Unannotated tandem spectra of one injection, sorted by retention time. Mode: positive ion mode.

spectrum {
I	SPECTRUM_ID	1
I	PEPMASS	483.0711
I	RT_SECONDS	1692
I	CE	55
59.9761|786  74.9026|847
82.9712|896  82.9889|883
175.1936|967  187.8526|887
219.2751|925  253.2413|1000
}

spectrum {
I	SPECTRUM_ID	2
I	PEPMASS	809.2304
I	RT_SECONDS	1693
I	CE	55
59.9693|781  211.1005|732
311.8131|856  506.9952|916
752.7341|1000
}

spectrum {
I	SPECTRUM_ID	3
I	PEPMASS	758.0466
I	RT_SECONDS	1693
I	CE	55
52.9299|815  67.8168|768
70.1481|884  114.5903|1000
145.9399|960  414.7489|987
}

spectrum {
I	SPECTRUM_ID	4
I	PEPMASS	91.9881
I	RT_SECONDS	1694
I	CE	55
51.7161|852  59.7116|959
72.3558|859  82.2593|1000
82.8688|849  83.2772|775
}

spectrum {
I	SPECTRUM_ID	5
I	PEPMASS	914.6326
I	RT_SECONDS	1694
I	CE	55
68.8638|849  108.6701|782
121.6068|805  140.0105|890
145.3906|739  236.8490|766
242.7728|1000
}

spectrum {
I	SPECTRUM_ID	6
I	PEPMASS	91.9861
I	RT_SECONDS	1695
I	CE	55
51.9427|689  53.0659|724
53.9452|923  54.8986|850
55.9766|808  56.0171|794
57.0424|743  57.9291|774
59.0775|786  63.0813|828
65.0130|789  66.9123|810
67.0105|788  82.0681|1000
87.0103|805  88.1218|844
}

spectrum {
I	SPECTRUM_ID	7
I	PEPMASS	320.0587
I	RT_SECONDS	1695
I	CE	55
73.5069|983  76.3060|914
144.3246|880  149.7782|963
155.4585|959  255.8799|1000
}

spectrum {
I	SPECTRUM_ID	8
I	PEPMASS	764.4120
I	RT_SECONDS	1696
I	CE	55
116.0966|970  128.0089|922
145.9211|868  543.9641|1000
695.7339|915  730.0389|963
}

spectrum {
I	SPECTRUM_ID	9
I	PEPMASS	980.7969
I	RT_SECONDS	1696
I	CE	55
112.0211|818  316.7753|757
561.6027|818  606.0696|1000
614.5557|804
}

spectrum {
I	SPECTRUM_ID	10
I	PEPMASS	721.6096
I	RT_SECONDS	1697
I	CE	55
158.0773|783  160.8607|877
242.1894|774  385.1456|936
417.2698|1000  453.3199|759
489.2230|819  553.7324|722
632.1058|835
}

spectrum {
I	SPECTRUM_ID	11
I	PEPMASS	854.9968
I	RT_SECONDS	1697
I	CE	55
135.9441|892  165.0638|1000
411.7105|940
}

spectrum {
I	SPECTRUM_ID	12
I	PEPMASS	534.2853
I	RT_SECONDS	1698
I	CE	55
59.8954|859  61.9635|661
72.9968|774  120.8956|1000
127.9013|883  131.0912|810
}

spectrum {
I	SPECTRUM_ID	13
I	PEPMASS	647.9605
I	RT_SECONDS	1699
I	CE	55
62.9344|778  154.0406|904
190.8481|1000  265.8021|739
411.2602|816  423.3164|886
581.4405|951
}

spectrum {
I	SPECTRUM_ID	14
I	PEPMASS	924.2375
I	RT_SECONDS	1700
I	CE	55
88.0535|830  96.9533|844
435.5189|936  499.1969|919
753.5781|1000
}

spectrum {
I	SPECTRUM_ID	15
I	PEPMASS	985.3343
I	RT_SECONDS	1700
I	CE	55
111.0169|783  111.8780|843
120.8949|778  242.2221|819
263.9694|875  286.9220|804
704.2712|1000  793.1270|978
889.2140|980
}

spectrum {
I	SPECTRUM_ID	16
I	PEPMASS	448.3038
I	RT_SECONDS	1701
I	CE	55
91.9879|711  129.9584|1000
143.1505|753  217.1681|795
396.7006|878
}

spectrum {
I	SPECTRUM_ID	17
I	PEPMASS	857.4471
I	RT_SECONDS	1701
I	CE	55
83.9670|690  149.9831|681
464.3503|786  609.2617|874
616.4389|823  772.1746|1000
}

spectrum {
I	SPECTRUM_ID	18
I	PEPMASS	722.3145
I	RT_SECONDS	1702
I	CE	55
55.8985|759  90.8659|904
94.9723|898  334.4112|965
664.8103|1000
}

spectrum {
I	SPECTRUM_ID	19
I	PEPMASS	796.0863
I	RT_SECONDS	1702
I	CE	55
235.8298|914  334.4138|974
469.6798|913  657.0251|1000
}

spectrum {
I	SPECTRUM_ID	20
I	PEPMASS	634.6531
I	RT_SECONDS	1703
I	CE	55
68.9883|614  149.8352|725
192.1620|1000  302.0066|760
323.3927|788
}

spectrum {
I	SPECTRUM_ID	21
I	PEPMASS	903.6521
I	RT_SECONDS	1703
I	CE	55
93.0358|891  146.8826|847
523.1610|891  834.9856|1000
}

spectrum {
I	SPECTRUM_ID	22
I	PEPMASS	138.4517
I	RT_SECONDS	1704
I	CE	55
59.4368|941  77.9262|986
78.6587|984  81.1845|1000
94.3150|974  105.1319|965
}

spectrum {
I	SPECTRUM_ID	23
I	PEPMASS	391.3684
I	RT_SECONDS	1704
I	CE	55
111.9235|1000  127.8913|970
281.7245|895  355.0474|967
}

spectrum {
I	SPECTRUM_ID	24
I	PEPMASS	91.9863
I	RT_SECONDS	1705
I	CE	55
58.8680|806  62.6840|801
64.9763|797  69.1990|842
84.2412|982  85.5433|1000
89.1267|894
}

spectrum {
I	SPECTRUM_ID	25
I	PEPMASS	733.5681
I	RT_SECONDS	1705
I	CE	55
80.0409|791  106.9854|888
177.9059|933  194.9435|963
252.2827|1000
}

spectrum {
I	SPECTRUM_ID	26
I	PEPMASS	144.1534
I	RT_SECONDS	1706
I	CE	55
61.2954|919  63.2791|866
65.8966|884  79.1864|1000
85.5680|958  106.5748|979
}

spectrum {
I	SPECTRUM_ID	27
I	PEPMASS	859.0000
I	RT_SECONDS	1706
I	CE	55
73.0620|817  127.0552|860
237.8427|1000  320.2154|889
478.1921|1000
}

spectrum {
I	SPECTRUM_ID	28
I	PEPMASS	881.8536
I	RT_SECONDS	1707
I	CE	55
61.5946|656  76.3496|744
77.7718|796  84.0348|688
84.1138|615  93.4950|787
170.2243|992  847.1438|1000
}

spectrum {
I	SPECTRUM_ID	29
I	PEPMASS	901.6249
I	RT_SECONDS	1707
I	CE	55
62.9357|768  94.0308|932
168.9081|826  358.0718|1000
}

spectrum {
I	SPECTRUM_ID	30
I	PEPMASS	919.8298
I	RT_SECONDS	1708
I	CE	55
307.3002|1000  328.2430|989
348.2041|906  411.3629|947
}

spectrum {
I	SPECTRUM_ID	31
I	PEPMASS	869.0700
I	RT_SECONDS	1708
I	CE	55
152.8822|893  370.0092|836
382.8875|932  476.2323|1000
745.9764|831  752.0045|860
}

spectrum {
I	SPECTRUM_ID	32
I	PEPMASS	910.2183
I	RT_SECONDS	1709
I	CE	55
98.1074|796  495.4478|1000
586.4189|983  709.6919|888
}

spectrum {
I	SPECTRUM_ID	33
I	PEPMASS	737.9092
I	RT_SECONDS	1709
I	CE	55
65.9790|822  111.8591|953
448.2176|951  532.5463|932
565.9656|1000
}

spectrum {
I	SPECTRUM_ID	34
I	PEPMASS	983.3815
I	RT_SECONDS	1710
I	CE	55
103.3572|763  229.0147|825
521.6852|1000
}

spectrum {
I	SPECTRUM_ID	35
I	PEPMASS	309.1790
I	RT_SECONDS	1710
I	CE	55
54.6183|810  55.5920|887
56.9244|836  64.3809|1000
130.5686|933  132.6783|926
}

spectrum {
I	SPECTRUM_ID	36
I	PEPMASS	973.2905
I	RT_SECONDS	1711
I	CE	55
74.8856|663  78.9212|693
81.9413|824  134.8355|750
216.1450|1000  500.1424|961
509.4103|806  875.2070|958
}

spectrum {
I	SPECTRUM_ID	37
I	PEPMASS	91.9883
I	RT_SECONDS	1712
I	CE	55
55.3546|800  59.8613|889
61.3510|1000  71.5828|926
}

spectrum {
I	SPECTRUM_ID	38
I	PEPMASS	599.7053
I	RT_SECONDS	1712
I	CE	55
157.8282|982  198.0995|767
220.1333|735  271.8545|950
409.0779|767  535.8377|790
559.1211|1000
}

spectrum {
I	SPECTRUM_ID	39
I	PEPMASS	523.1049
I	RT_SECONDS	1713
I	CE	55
52.2463|740  62.1923|755
64.0705|779  67.7900|830
105.2656|1000  116.3236|844
}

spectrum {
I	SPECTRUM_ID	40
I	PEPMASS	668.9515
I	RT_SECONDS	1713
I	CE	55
61.9113|553  209.2302|832
242.9752|668  373.0681|968
442.9895|1000  453.8918|834
571.0345|793  608.2653|802
639.8817|733
}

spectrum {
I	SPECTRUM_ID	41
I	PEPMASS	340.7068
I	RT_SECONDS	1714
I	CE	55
78.9773|855  125.9113|758
137.0826|1000  139.0155|817
225.9203|776  244.1578|833
304.3221|970
}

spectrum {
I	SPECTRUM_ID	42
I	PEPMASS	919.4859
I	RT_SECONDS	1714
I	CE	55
103.8823|830  159.9197|1000
486.9002|921  530.6505|910
}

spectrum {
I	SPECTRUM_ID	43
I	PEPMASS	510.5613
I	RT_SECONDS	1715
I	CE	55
115.0030|990  212.9356|913
241.1709|887  268.0677|1000
}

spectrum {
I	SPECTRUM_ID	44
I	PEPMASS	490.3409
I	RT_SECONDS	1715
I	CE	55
50.9356|702  51.8099|774
89.1603|877  90.5022|1000
97.8241|899  109.1492|799
109.3831|874  254.4131|879
401.3396|960
}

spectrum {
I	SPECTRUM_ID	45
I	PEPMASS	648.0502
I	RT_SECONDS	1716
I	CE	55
52.0761|613  52.9046|587
55.9491|684  60.9812|692
281.0658|709  294.0247|748
397.4510|853  431.1430|1000
}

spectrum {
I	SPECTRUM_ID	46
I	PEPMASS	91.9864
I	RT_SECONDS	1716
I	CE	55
51.8905|768  52.6596|874
52.8579|817  60.4726|759
65.9899|900  69.1596|1000
72.9351|834
}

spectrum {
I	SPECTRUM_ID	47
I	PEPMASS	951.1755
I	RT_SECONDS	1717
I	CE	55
68.1183|755  88.3702|724
98.5630|769  115.8383|823
118.8252|719  227.1172|1000
271.4034|961  307.3848|765
408.1351|955
}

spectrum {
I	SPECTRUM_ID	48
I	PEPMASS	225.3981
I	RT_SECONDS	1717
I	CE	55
55.9564|756  60.1513|889
74.9820|907  114.6987|1000
153.2418|966
}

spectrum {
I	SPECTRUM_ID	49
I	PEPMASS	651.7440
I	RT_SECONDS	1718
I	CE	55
124.0718|696  168.0415|689
222.2188|850  362.1025|1000
}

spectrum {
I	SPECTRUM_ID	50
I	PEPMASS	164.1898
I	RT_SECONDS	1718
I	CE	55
55.9228|904  59.2489|940
66.7283|737  79.0744|766
100.1578|990  113.5982|860
116.1866|843  117.8948|1000
}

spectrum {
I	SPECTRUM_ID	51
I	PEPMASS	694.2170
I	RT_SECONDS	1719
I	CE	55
92.0675|803  172.7970|841
341.7147|825  487.0297|1000
}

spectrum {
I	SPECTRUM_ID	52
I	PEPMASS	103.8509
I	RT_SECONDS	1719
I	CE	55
54.8842|853  68.2165|947
81.8720|1000
}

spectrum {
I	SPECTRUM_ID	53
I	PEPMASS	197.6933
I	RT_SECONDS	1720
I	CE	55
53.3427|918  57.0062|884
60.0664|1000  60.9235|975
105.3950|996
}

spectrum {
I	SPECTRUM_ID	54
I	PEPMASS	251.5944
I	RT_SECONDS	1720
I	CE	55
51.2277|753  58.4853|766
61.9736|766  79.7996|949
90.0155|861  135.4796|1000
136.5275|857  172.5967|920
}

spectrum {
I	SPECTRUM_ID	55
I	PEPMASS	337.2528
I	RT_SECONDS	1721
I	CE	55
53.0576|612  73.2623|889
76.8968|770  85.3926|823
112.2116|766  212.5019|1000
303.1412|851
}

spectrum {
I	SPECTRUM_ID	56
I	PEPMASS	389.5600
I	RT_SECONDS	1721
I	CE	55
50.1524|685  72.3849|793
94.4009|804  113.7453|870
128.8066|800  150.9823|976
169.5431|823  172.6032|853
275.5488|840  332.2109|1000
}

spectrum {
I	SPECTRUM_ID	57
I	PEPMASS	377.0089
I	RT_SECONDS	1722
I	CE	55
51.2847|644  53.3634|660
64.5561|726  65.2789|714
90.9943|819  112.8836|1000
113.6824|841  129.4282|990
146.3998|996  157.2607|902
}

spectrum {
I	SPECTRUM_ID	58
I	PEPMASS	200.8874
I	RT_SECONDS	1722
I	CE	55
51.3451|607  51.3721|677
52.8308|1000  53.1531|649
60.4391|634  65.8384|957
66.3782|676  69.6924|818
75.9331|703  85.4344|724
117.0230|761  168.0102|736
}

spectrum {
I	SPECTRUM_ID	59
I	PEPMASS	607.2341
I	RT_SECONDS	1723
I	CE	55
60.1138|852  69.5530|772
74.9943|718  114.7287|811
129.2792|813  153.6065|902
156.9527|842  227.6625|827
577.9312|1000
}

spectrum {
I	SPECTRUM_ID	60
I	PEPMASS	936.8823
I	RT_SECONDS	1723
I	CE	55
67.6051|1000  74.6898|837
85.0248|965  85.3650|873
159.5869|916  193.1028|817
400.8395|948
}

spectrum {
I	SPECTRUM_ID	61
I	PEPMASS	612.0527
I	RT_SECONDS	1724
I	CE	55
62.4920|695  66.7438|710
91.2069|845  91.5354|887
115.9552|874  218.6837|817
226.5648|823  269.6288|833
551.9844|1000
}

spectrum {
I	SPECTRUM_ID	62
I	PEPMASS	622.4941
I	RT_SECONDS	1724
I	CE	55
56.9808|819  63.8939|977
64.0786|736  70.0348|705
71.9805|1000  125.0948|849
294.7603|878  298.2223|903
}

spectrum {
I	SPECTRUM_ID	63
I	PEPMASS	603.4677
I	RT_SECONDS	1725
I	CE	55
52.2058|792  58.2806|720
72.4739|852  84.1186|954
109.2545|928  169.8748|906
242.0285|882  289.5286|1000
}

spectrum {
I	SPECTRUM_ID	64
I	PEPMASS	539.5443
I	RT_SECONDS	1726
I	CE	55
57.0045|822  92.0358|810
420.0947|848  455.0279|915
527.7338|1000
}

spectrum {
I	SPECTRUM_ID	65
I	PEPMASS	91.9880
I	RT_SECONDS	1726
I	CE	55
51.3687|823  53.5861|773
54.3058|884  58.5016|866
58.8301|1000  60.2919|771
70.2459|916
}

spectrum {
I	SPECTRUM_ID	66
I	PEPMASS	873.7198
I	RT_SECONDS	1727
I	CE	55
96.3153|788  368.1564|1000
}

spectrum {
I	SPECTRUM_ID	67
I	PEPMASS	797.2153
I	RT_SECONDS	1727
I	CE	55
89.8915|840  96.9501|789
556.7723|842  748.6098|893
751.6729|1000
}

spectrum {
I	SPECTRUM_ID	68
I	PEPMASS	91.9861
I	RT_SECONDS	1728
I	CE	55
56.0542|872  61.9727|827
72.4968|1000  73.5884|882
79.8431|961
}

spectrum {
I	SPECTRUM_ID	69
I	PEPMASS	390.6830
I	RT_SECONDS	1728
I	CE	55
50.2335|719  50.2375|708
51.3579|660  54.2324|823
57.5309|842  61.1780|868
69.6136|875  72.7430|867
87.0020|899  120.6007|848
233.6974|890  294.7776|866
361.7060|1000
}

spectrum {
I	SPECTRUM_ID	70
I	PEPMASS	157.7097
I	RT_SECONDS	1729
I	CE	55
53.9368|864  61.9886|798
67.9835|906  68.3590|915
75.5731|930  82.4502|819
100.5262|1000
}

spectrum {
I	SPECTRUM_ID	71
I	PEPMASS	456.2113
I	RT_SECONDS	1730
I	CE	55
65.7886|640  85.7956|1000
94.6328|748  130.9544|734
174.7307|718  190.0218|760
}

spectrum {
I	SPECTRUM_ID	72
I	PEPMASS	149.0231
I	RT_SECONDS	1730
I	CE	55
50.7640|775  54.7414|821
56.4901|837  58.1198|762
58.2928|815  60.9156|835
63.1831|832  67.9533|899
68.5064|904  74.8560|842
118.7129|1000  140.6830|924
}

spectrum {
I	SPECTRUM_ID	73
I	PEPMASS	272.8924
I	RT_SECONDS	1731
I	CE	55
53.5585|776  55.4947|780
58.8798|763  60.5835|1000
68.2117|866  69.3830|896
72.2434|998  77.6482|848
100.4611|969  136.3663|907
140.0217|917
}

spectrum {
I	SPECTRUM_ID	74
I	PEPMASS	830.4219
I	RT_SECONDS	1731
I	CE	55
86.9125|849  98.0961|1000
108.8470|787  140.8569|853
144.8240|813  231.1469|856
354.9831|970
}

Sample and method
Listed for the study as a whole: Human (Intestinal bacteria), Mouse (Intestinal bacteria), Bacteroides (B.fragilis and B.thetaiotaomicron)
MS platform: Thermo Q-Exactive HF
Treatment: 13C-labelled inulin tracer
Material: microbial cells
Method: Fmoc-derivatization-LC-HRMS
Time: 24 h
Run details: sample source: mouse feces
Study: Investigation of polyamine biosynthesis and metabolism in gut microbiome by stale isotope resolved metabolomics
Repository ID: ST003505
